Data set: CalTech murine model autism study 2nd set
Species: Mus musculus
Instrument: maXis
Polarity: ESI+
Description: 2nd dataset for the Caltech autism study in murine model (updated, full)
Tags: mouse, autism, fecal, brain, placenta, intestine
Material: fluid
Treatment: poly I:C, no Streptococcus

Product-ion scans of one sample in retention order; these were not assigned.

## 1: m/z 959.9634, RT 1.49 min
677.975 11
739.178 13
744.770 9
806.954 10
840.594 11
851.294 11
922.009 27
941.010 12
957.999 43
959.962 100

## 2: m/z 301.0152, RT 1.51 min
185.083 12
186.088 31
187.094 17
188.057 7
194.016 6
204.033 7
221.028 10
221.058 100
251.887 7
301.014 22

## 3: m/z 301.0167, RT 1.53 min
136.056 6
169.064 7
185.085 5
186.090 34
204.026 4
221.060 100
222.057 5
223.055 17
276.078 6
301.015 26

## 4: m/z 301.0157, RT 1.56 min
169.064 4
170.065 5
185.080 21
186.089 41
219.042 5
221.058 100
222.065 8
223.054 27
299.131 6
301.019 16

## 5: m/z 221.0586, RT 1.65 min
88.072 5
128.987 4
158.054 4
170.061 4
185.082 27
186.090 52
187.092 7
200.996 4
203.092 4
221.057 100

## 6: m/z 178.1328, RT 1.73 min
89.062 8
95.045 9
107.088 9
110.072 9
114.967 4
123.044 4
127.000 7
132.100 7
141.087 8
178.135 100

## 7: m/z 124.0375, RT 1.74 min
84.958 8
90.951 9
100.944 4
113.952 10
124.038 100

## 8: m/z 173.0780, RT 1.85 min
110.950 9
113.986 10
131.922 8
132.001 17
133.004 11
133.927 8
149.940 18
150.011 46
167.947 15
173.078 100

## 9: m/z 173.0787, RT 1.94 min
84.961 32
86.095 20
128.107 66
131.926 14
136.024 14
137.053 13
150.015 57
156.099 16
167.951 17
173.076 100

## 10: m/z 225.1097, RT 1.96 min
85.064 5
116.070 5
131.086 5
140.992 5
141.050 6
161.105 5
174.053 6
179.997 7
191.111 6
225.109 100

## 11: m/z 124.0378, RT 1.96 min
84.957 5
105.922 8
124.038 100

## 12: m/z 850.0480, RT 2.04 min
168.063 10
500.005 7
583.981 6
655.994 9
675.990 14
757.396 7
807.791 6
808.007 100
809.008 17
850.047 45

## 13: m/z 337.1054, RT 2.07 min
107.051 10
130.062 16
141.154 11
160.100 13
172.049 20
204.091 12
267.999 16
301.037 12
308.106 15
337.104 100

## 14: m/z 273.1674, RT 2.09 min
109.099 3
156.009 4
168.986 3
177.125 5
177.892 3
213.178 3
216.002 4
247.062 4
269.085 5
273.169 100

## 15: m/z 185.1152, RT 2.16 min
101.057 6
115.979 6
131.001 6
131.049 21
159.955 6
161.063 9
161.973 9
163.118 13
181.129 12
185.115 100

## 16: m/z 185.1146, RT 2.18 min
109.069 12
113.034 11
114.975 12
157.013 9
160.954 8
160.971 9
173.011 10
176.053 10
181.126 31
185.115 100

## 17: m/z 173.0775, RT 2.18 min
84.960 11
122.021 11
125.969 14
132.001 9
134.002 9
149.939 15
150.013 49
154.972 12
164.088 13
173.079 100

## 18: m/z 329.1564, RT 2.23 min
161.054 3
167.025 4
174.961 4
237.082 4
270.173 4
300.913 5
315.063 4
327.184 6
327.252 4
329.155 100

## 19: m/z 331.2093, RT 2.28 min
85.014 6
127.111 11
130.082 7
213.054 6
241.015 6
262.996 8
273.861 6
329.161 8
329.194 34
331.208 100

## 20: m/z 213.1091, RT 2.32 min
83.084 7
84.959 6
96.993 6
143.985 6
144.005 8
162.010 9
167.008 14
190.963 10
191.022 7
213.109 100

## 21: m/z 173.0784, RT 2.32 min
131.859 13
131.929 13
132.932 8
134.071 9
149.939 31
150.012 77
151.933 8
155.970 10
170.001 8
173.080 100

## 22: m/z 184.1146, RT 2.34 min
113.964 16
141.958 21
159.967 34
161.100 100
161.999 14
162.095 13
163.115 29
171.063 12
179.112 17
184.113 90

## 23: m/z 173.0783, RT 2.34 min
81.073 9
90.902 8
119.001 8
131.929 15
132.007 12
150.014 28
159.091 11
161.040 8
167.947 16
173.077 100

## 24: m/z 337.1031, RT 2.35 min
120.047 8
133.964 10
149.015 9
157.973 9
189.015 9
236.057 11
262.998 9
325.997 9
335.064 11
337.101 100

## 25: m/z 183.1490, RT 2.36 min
97.964 9
113.962 12
141.956 22
149.071 10
156.136 100
159.969 43
160.969 6
161.100 6
178.014 6
183.147 98

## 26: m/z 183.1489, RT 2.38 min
97.967 9
100.076 6
113.963 15
131.975 9
141.961 13
155.028 4
156.138 74
157.144 9
159.969 32
183.148 100

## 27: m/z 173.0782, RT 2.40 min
101.063 7
108.912 7
129.091 10
131.928 8
132.004 23
143.979 13
149.941 24
150.014 51
170.069 8
173.077 100

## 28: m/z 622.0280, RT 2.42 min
212.912 5
246.918 4
268.956 4
289.942 5
378.000 4
439.979 6
558.017 10
580.223 5
591.954 5
622.028 100

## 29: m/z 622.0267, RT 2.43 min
105.078 6
248.923 8
265.948 7
269.936 7
311.951 7
331.954 10
333.947 8
540.002 10
540.820 6
622.030 100

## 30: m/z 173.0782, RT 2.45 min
102.973 13
119.001 9
122.022 16
122.974 12
131.929 22
132.003 10
142.047 12
145.100 9
150.015 35
173.078 100

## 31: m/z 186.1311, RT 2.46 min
75.025 7
93.037 6
129.028 9
145.104 23
163.115 100
164.116 8
179.983 7
181.088 8
181.125 18
186.129 34

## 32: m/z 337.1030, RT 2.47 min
150.972 11
216.045 15
248.960 11
257.030 13
310.111 12
312.067 13
320.293 13
321.026 14
335.221 17
337.103 100

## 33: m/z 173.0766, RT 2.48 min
102.969 7
131.929 14
132.006 29
143.967 6
149.936 18
149.982 9
150.014 62
155.976 7
158.052 9
173.078 100

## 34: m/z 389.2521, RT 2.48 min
149.027 9
167.023 13
220.962 7
241.106 7
280.089 8
321.064 9
343.242 7
365.117 7
387.243 12
389.252 100

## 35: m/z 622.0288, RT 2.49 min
167.937 8
199.031 7
391.977 7
393.971 7
461.046 6
475.993 11
477.984 7
540.006 9
558.016 9
622.026 100

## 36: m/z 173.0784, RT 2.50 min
84.045 15
88.010 11
129.054 5
149.914 9
149.940 23
150.013 41
154.975 14
161.085 13
173.079 100

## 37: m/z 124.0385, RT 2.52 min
84.957 4
108.959 4
124.039 100

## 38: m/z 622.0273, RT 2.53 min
120.083 4
147.079 4
221.031 5
265.942 6
311.994 4
393.970 5
512.126 5
533.181 4
539.997 14
622.027 100

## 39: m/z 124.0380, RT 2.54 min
80.047 6
90.947 7
107.071 5
113.959 4
114.967 4
124.039 100

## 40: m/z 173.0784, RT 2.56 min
116.068 10
128.109 13
131.929 11
132.005 14
133.930 11
138.002 7
143.999 6
150.014 41
151.020 7
173.080 100

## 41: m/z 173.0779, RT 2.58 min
82.942 8
88.006 8
116.986 9
130.935 9
130.966 12
149.940 16
150.011 21
154.085 8
167.949 9
173.078 100

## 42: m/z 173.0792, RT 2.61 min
80.989 10
115.995 10
132.003 9
149.941 44
149.998 11
150.013 24
150.937 12
156.961 10
168.035 15
173.076 100

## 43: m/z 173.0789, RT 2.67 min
115.957 6
122.016 7
149.943 18
150.016 45
156.040 10
156.057 19
159.012 14
165.007 12
169.948 11
173.077 100

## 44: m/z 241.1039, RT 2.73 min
132.923 6
176.984 6
187.135 9
195.167 6
204.910 6
205.014 7
216.959 6
223.001 9
238.908 6
241.104 100

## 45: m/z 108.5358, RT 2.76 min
87.006 100
87.069 19
95.012 30
96.008 22
104.037 19
105.012 35

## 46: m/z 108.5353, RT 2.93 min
86.005 47
87.092 28
95.030 22
96.010 100

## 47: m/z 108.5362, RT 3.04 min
87.006 100
93.021 61
95.011 85

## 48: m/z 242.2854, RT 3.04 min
85.102 14
133.065 10
171.018 13
185.014 13
197.005 13
217.017 11
229.000 12
236.970 10
240.225 10
242.282 100

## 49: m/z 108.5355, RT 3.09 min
87.005 20
96.009 100
96.024 38
99.014 22
104.007 37

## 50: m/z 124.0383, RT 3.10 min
81.049 5
113.967 6
124.038 100

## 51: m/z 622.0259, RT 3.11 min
246.925 6
269.934 12
349.962 9
393.966 6
413.979 9
475.989 10
478.004 7
540.004 10
558.003 8
622.028 100

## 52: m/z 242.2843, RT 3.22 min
85.096 8
110.973 9
147.000 14
171.989 11
178.983 12
181.043 7
199.003 19
201.007 8
236.986 10
242.281 100

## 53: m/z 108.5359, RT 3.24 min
87.004 80
90.019 68
90.903 46
95.939 49
96.009 100
96.986 35
98.014 37
99.012 28

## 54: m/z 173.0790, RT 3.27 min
84.960 8
85.027 10
131.934 20
132.005 25
149.938 13
149.996 13
150.016 72
153.944 8
168.023 8
173.079 100

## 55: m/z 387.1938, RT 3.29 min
175.016 27
196.900 9
199.008 11
201.120 10
249.140 10
331.133 100
339.005 11
363.024 10
385.215 10
387.198 54

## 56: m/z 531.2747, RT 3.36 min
118.086 14
119.085 100
120.089 8
133.067 6
243.102 4
263.127 15
397.206 6
415.211 4
437.198 5
531.276 27

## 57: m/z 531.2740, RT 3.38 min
118.083 59
119.086 100
120.092 19
133.067 37
263.124 15
307.119 19
426.983 16
437.161 16
437.192 25
507.144 16

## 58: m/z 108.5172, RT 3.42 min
86.005 75
87.003 100
96.009 63
96.999 41

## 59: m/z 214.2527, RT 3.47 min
102.970 9
125.984 7
143.978 7
149.919 8
169.932 6
190.989 6
203.122 8
204.016 6
210.975 7
214.255 100

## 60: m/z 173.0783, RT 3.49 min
110.914 8
130.946 10
131.932 7
132.002 12
149.937 8
150.013 32
155.110 7
168.960 6
173.077 100

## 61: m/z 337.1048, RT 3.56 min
177.946 7
190.973 6
223.009 8
268.077 5
277.053 6
279.848 5
316.089 8
324.002 7
331.215 10
337.104 100

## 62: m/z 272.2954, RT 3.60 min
84.010 6
118.085 7
135.120 8
224.989 7
228.011 7
245.092 7
247.979 9
255.031 7
257.078 7
272.294 100

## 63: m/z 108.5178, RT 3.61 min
81.033 6
87.000 16
94.522 4
96.012 8
97.513 16
98.512 100
105.516 8
106.519 10

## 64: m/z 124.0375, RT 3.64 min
84.959 3
93.025 5
103.025 5
113.966 3
124.039 100

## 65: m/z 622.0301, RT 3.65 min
104.110 9
144.011 8
148.964 8
183.017 8
187.988 9
266.947 8
457.980 11
540.014 8
546.680 9
622.036 100

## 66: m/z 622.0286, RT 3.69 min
153.941 9
208.967 8
269.939 8
311.956 10
317.878 8
387.366 9
415.964 8
558.012 17
563.513 9
622.027 100

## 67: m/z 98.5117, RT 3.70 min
87.003 26
89.508 16
96.019 21
98.511 100

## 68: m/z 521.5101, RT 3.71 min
86.098 13
125.001 10
184.050 12
184.073 100
185.085 8
211.956 7
451.484 8
498.506 10
507.494 11
509.991 7

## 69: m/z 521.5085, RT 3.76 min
157.015 8
184.073 100
185.076 13
248.915 9
318.927 7
415.040 7
430.512 7
489.905 9
498.495 17
507.503 11

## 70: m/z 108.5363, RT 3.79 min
87.003 15
90.947 6
96.008 8
97.512 8
98.490 5
98.513 100

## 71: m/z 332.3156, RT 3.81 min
116.071 8
271.131 9
284.293 23
290.989 7
295.224 6
313.963 7
322.117 9
330.193 9
330.298 94
332.313 100

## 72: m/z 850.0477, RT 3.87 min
173.997 8
175.988 8
266.168 8
367.653 8
563.956 8
675.983 9
751.925 8
808.000 100
809.009 19
850.046 38

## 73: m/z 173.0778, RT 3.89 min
84.960 9
88.954 21
131.931 16
132.043 9
133.931 8
143.071 11
149.941 15
150.017 52
154.979 9
173.080 100

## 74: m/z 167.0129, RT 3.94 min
84.959 59
102.972 21
125.986 37
131.003 16
138.057 11
142.992 15
143.998 100
145.001 19
151.148 12
162.009 62

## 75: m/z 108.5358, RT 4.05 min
81.031 35
87.004 100
96.007 44
104.019 48

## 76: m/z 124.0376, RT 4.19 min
84.961 4
90.944 4
113.963 5
124.039 100

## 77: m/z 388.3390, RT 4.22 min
106.033 10
129.090 100
217.013 10
255.864 10
294.128 12
296.963 10
349.180 10
364.016 10
365.413 11
388.344 92

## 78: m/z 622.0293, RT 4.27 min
247.931 7
393.982 7
411.982 7
457.951 7
477.988 10
500.254 8
540.011 10
619.379 27
620.379 8
622.030 100

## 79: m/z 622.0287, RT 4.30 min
131.083 13
245.944 17
247.930 12
249.930 17
267.938 13
391.978 11
496.854 11
502.912 11
619.361 20
622.027 100

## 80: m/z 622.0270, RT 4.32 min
171.954 5
227.941 7
349.961 7
420.693 6
515.870 5
529.079 5
540.013 17
609.592 6
619.370 12
622.026 100

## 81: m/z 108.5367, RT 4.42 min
86.005 51
87.003 57
96.009 100
106.010 40

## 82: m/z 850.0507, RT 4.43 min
175.991 6
651.630 6
655.416 6
675.983 10
766.185 5
807.846 7
807.921 10
808.000 100
808.991 20
850.054 31

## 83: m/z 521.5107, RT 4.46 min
184.073 100
262.155 26
449.973 28
452.002 24
474.854 28
487.546 22
499.886 27
504.353 29
507.498 83
507.990 35

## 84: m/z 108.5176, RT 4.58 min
85.007 30
87.004 100
95.011 35
99.954 32

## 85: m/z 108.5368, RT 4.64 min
87.003 97
95.010 100
96.006 76
105.015 74
106.089 79

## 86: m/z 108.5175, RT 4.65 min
86.926 41
87.005 100
96.007 56
98.017 45
99.017 44
105.011 30

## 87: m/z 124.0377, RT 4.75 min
80.043 6
99.946 5
124.039 100

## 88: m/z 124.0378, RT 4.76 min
84.959 6
99.950 5
109.039 10
115.964 6
124.037 100

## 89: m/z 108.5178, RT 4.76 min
86.008 30
87.005 92
96.010 100
105.014 34

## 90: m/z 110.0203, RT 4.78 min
87.005 100
88.004 17
88.026 19
90.053 18
96.009 42
96.992 17
98.010 18
99.012 26
106.015 21
110.021 29

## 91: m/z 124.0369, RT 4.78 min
79.008 8
82.026 8
124.037 100

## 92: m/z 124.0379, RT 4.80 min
79.022 8
102.955 5
122.043 6
124.038 100

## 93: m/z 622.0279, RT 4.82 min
245.941 8
267.939 10
361.961 7
393.966 12
418.864 8
438.129 10
559.019 10
596.999 9
619.407 9
622.029 100

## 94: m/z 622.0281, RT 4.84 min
210.918 10
245.934 13
289.944 13
477.985 7
534.939 8
538.482 8
539.997 21
559.952 7
619.356 10
622.025 100

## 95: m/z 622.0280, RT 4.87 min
309.949 6
319.180 8
393.975 13
396.861 6
408.061 6
477.990 7
540.000 13
616.786 8
619.199 7
622.025 100

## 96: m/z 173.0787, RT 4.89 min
107.085 8
115.971 10
131.930 24
133.927 8
149.945 11
150.015 36
153.957 12
154.129 11
155.978 9
173.080 100

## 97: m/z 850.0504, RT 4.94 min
245.931 16
322.013 7
475.119 8
696.733 8
749.518 8
763.051 10
779.897 8
807.995 100
809.007 21
850.047 51

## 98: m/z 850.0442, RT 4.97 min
266.922 8
465.249 7
543.958 8
615.974 6
651.323 6
762.605 7
808.003 100
809.005 27
810.006 6
850.048 39

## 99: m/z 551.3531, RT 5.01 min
115.964 6
461.260 9
525.981 5
526.986 12
527.479 8
527.981 5
530.990 6
548.297 60
549.305 10
551.355 100

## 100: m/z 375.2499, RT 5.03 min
206.932 9
257.898 8
259.860 8
278.976 9
309.977 8
316.978 9
348.981 12
353.069 12
355.092 9
375.250 100
